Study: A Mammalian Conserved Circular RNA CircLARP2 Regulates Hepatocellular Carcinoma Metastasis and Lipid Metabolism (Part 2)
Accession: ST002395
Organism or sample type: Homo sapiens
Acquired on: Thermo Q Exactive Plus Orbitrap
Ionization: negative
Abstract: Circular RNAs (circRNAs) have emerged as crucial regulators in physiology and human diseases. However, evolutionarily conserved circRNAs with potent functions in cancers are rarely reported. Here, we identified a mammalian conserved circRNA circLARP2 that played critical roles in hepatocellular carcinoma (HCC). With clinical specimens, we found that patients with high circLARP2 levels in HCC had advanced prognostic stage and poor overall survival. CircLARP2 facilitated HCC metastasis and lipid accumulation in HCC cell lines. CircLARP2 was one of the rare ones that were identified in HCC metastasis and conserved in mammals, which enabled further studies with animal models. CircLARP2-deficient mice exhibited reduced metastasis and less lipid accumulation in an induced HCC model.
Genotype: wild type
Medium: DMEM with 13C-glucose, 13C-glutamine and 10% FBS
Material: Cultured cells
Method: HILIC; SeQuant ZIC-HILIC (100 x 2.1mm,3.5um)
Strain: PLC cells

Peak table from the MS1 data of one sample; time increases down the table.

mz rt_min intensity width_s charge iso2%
182.900 4.24 3.0e5 137 - -
470.348 4.25 4.2e5 2 1 -
298.238 4.25 1.9e5 2 - -
144.923 4.25 5.9e5 51 - -
345.109 4.28 2.5e5 2 - -
473.299 4.28 2.3e5 2 - -
285.877 4.28 5.0e5 45 - -
470.289 4.28 3.1e5 2 - -
380.221 4.29 9.0e5 2 1 -
383.231 4.29 3.2e5 2 - -
313.909 4.30 4.0e5 46 - -
243.953 4.30 2.1e5 45 - -
383.241 4.31 3.7e5 2 1 -
451.229 4.31 1.6e5 2 - -
293.179 4.32 2.3e5 5 - -
271.228 4.32 3.7e5 5 1 -
118.927 4.35 4.1e5 4 - -
470.348 4.35 3.9e5 2 1 -
128.950 4.35 3.8e5 130 - -
278.875 4.35 2.7e5 96 - -
370.166 4.35 2.3e5 3 1 -
479.338 4.36 3.6e5 2 1 -
460.853 4.36 1.7e5 20 - -
348.858 4.39 1.8e5 75 - -
522.837 4.39 1.6e5 43 - -
102.957 4.39 5.2e5 59 - -
310.914 4.40 1.7e5 46 - -
185.911 4.41 2.7e5 44 - -
311.223 4.41 2.6e5 3 - -
220.846 4.41 2.5e5 43 - -
363.215 4.42 2.6e5 4 - -
320.871 4.42 2.4e5 97 - -
271.228 4.42 5.9e5 2 1 -
484.364 4.42 4.5e5 2 1 -
414.850 4.43 3.7e5 74 1 -
293.212 4.43 9.0e5 4 1 -
118.927 4.43 4.2e5 1 - -
388.858 4.43 3.4e5 74 - -
184.916 4.45 4.3e5 133 - -
416.845 4.45 1.8e5 32 - -
